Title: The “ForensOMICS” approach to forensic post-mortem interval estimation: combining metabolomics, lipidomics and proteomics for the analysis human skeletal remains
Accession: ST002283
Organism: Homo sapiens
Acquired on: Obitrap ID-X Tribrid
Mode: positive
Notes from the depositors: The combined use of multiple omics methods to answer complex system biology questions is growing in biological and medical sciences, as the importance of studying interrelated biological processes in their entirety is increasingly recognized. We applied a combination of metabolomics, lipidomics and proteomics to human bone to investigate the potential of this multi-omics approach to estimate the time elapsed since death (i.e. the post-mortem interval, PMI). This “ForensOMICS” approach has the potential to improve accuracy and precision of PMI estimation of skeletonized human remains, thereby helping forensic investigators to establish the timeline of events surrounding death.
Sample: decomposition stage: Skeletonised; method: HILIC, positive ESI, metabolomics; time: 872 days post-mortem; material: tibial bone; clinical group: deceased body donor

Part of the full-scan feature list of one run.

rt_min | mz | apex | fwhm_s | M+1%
2.65 | 376.2481 | 1.4e5 | 4 | -
2.65 | 334.2371 | 1.3e5 | 5 | -
2.65 | 415.2882 | 1.1e5 | 6 | -
2.65 | 394.2586 | 1.1e5 | 7 | -
2.65 | 568.7338 | 9.3e4 | 4 | -
2.65 | 518.3828 | 9.0e4 | 3 | -
2.66 | 525.2873 | 3.7e5 | 3 | -
2.66 | 416.3368 | 3.2e5 | 3 | -
2.66 | 358.2583 | 3.1e5 | 6 | -
2.66 | 379.2954 | 3.1e5 | 5 | -
2.66 | 173.4616 | 3.0e5 | 5 | -
2.66 | 354.2635 | 2.9e5 | 3 | -
2.66 | 337.2477 | 2.9e5 | 3 | -
2.66 | 395.2902 | 2.8e5 | 5 | -
2.66 | 329.3153 | 2.5e5 | 2 | -
2.66 | 240.1800 | 2.5e5 | 2 | -
2.66 | 336.2159 | 2.3e5 | 6 | -
2.66 | 490.3515 | 2.1e5 | 4 | -
2.66 | 323.2685 | 2.1e5 | 3 | -
2.66 | 251.1305 | 1.8e5 | 3 | -
2.66 | 792.5619 | 1.8e5 | 4 | -
2.66 | 512.3938 | 1.6e5 | 5 | -
2.66 | 504.3679 | 1.6e5 | 5 | -
2.66 | 187.1435 | 1.5e5 | 4 | -
2.66 | 437.3369 | 1.4e5 | 3 | -
2.66 | 395.3264 | 1.3e5 | 3 | -
2.66 | 418.2951 | 1.2e5 | 5 | -
2.66 | 244.2265 | 1.2e5 | 3 | -
2.66 | 563.7358 | 9.7e4 | 8 | -
2.66 | 311.1459 | 9.4e4 | 5 | -
2.66 | 351.2272 | 8.0e4 | 7 | -
2.67 | 307.2373 | 3.9e5 | 3 | -
2.67 | 379.2486 | 3.6e5 | 3 | -
2.67 | 328.2838 | 3.0e5 | 4 | -
2.67 | 326.2107 | 3.0e5 | 3 | -
2.67 | 372.3108 | 2.9e5 | 3 | -
2.67 | 409.3056 | 2.7e5 | 4 | -
2.67 | 146.0596 | 2.5e5 | 3 | -
2.67 | 466.3521 | 1.9e5 | 5 | -
2.67 | 384.3109 | 1.9e5 | 7 | -
2.67 | 115.0863 | 1.5e5 | 3 | -
2.67 | 374.2326 | 9.6e4 | 5 | -
2.67 | 498.3791 | 9.1e4 | 7 | -
2.68 | 378.2638 | 4.5e5 | 4 | -
2.68 | 339.2638 | 4.2e5 | 6 | -
2.68 | 709.4436 | 4.0e5 | 3 | -
2.68 | 464.3362 | 3.5e5 | 5 | -
2.68 | 268.1536 | 3.0e5 | 3 | -
2.68 | 326.2681 | 2.9e5 | 4 | -
2.68 | 550.4137 | 2.9e5 | 3 | -
2.68 | 459.3213 | 2.8e5 | 3 | 31
2.68 | 872.5413 | 2.7e5 | 2 | -
2.68 | 535.9010 | 2.7e5 | 2 | -
2.68 | 290.2683 | 2.7e5 | 3 | -
2.68 | 731.4575 | 2.7e5 | 3 | -
2.68 | 753.9713 | 2.6e5 | 2 | -
2.68 | 364.2477 | 2.5e5 | 5 | -
2.68 | 274.2733 | 2.4e5 | 2 | -
2.68 | 296.1850 | 2.4e5 | 5 | -
2.68 | 569.3132 | 2.4e5 | 3 | -
2.68 | 478.3521 | 2.4e5 | 4 | -
2.68 | 322.2369 | 2.3e5 | 8 | -
2.68 | 392.7485 | 2.3e5 | 3 | -
2.68 | 250.1431 | 2.1e5 | 5 | -
2.68 | 528.4021 | 2.0e5 | 2 | -
2.68 | 777.5421 | 2.0e5 | 4 | 121
2.68 | 463.3530 | 2.0e5 | 2 | -
2.68 | 370.2951 | 2.0e5 | 14 | -
2.68 | 362.2681 | 1.9e5 | 4 | -
2.68 | 448.3056 | 1.8e5 | 7 | -
2.68 | 381.2747 | 1.7e5 | 16 | -
2.68 | 342.2634 | 1.7e5 | 3 | -
2.68 | 621.4818 | 1.7e5 | 4 | -
2.68 | 366.2638 | 1.6e5 | 7 | -
2.68 | 567.6954 | 1.5e5 | 2 | -
2.68 | 734.5196 | 1.5e5 | 4 | -
2.68 | 414.7617 | 1.4e5 | 4 | -
2.68 | 539.0487 | 1.4e5 | 5 | -
2.68 | 624.4543 | 1.3e5 | 8 | -
2.68 | 519.3800 | 1.3e5 | 2 | -
2.68 | 404.2789 | 1.3e5 | 5 | -
2.68 | 479.3474 | 1.3e5 | 4 | -
2.68 | 640.5350 | 1.2e5 | 4 | -
2.68 | 480.3310 | 1.1e5 | 6 | -
2.68 | 728.5870 | 1.0e5 | 13 | -
2.69 | 152.0702 | 1.7e5 | 9 | -
2.70 | 281.2217 | 1.7e5 | 4 | -
2.70 | 541.4311 | 1.1e5 | 2 | -
2.70 | 430.3159 | 1.1e5 | 6 | -
2.70 | 263.2362 | 4.3e4 | 5 | -
2.71 | 286.2734 | 4.2e5 | 4 | 17
2.71 | 238.1432 | 3.2e5 | 4 | -
2.71 | 271.2374 | 1.5e5 | 4 | -
2.71 | 197.1275 | 1.4e5 | 6 | -
2.71 | 436.7742 | 1.2e5 | 3 | -
2.71 | 338.2682 | 1.0e5 | 5 | -
2.71 | 170.0808 | 9.6e4 | 4 | -
2.71 | 225.1228 | 9.5e4 | 4 | -
2.71 | 127.0580 | 5.8e4 | 6 | -
2.71 | 451.2797 | 1.7e5 | 5 | 31
